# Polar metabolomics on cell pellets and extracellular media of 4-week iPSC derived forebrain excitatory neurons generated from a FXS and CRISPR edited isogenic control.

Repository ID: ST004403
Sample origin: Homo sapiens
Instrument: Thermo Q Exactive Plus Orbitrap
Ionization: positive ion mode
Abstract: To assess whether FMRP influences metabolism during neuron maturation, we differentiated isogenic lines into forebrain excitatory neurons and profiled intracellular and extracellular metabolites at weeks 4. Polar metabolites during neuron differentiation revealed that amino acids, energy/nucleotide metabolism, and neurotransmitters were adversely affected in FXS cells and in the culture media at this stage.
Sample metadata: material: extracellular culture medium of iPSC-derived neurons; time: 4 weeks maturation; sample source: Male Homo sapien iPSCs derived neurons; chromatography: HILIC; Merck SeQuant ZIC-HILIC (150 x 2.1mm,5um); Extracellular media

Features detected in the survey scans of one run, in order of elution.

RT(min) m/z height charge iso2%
12.11 274.910 5.7e4 - -
12.11 74.100 5.5e4 - -
12.11 154.990 5.2e4 - -
12.11 178.108 5.0e4 - -
12.11 124.004 4.7e4 - -
12.11 191.093 4.5e4 - -
12.11 116.082 4.2e4 - -
12.11 182.118 3.9e4 - -
12.11 200.237 3.9e4 - -
12.11 250.892 3.8e4 - -
12.11 292.908 3.6e4 - -
12.11 110.097 3.3e4 - -
12.11 139.061 3.2e4 - -
12.11 302.966 3.0e4 - -
12.13 161.999 4.7e4 - -
12.13 221.017 4.5e4 - -
12.13 178.086 4.2e4 - -
12.13 200.128 3.5e4 - -
12.16 195.975 7.2e4 - -
12.16 162.076 5.7e4 - -
12.16 181.108 5.1e4 - -
12.16 219.989 4.9e4 - -
12.16 158.922 4.4e4 - -
12.16 158.986 3.8e4 - -
12.18 144.928 3.6e5 - -
12.18 168.946 9.1e4 - -
12.18 98.080 4.4e4 - -
12.18 133.101 3.1e4 - -
12.18 301.932 3.1e4 - -
12.21 251.160 4.8e4 - -
12.21 221.074 4.5e4 - -
12.21 135.081 4.1e4 - -
12.21 184.920 4.0e4 - -
12.21 111.044 3.8e4 - -
12.21 188.093 3.8e4 - -
12.21 375.937 3.6e4 - -
12.23 121.076 5.9e4 - -
12.23 186.149 4.6e4 - -
12.23 163.087 3.4e4 - -
12.23 354.036 3.2e4 - -
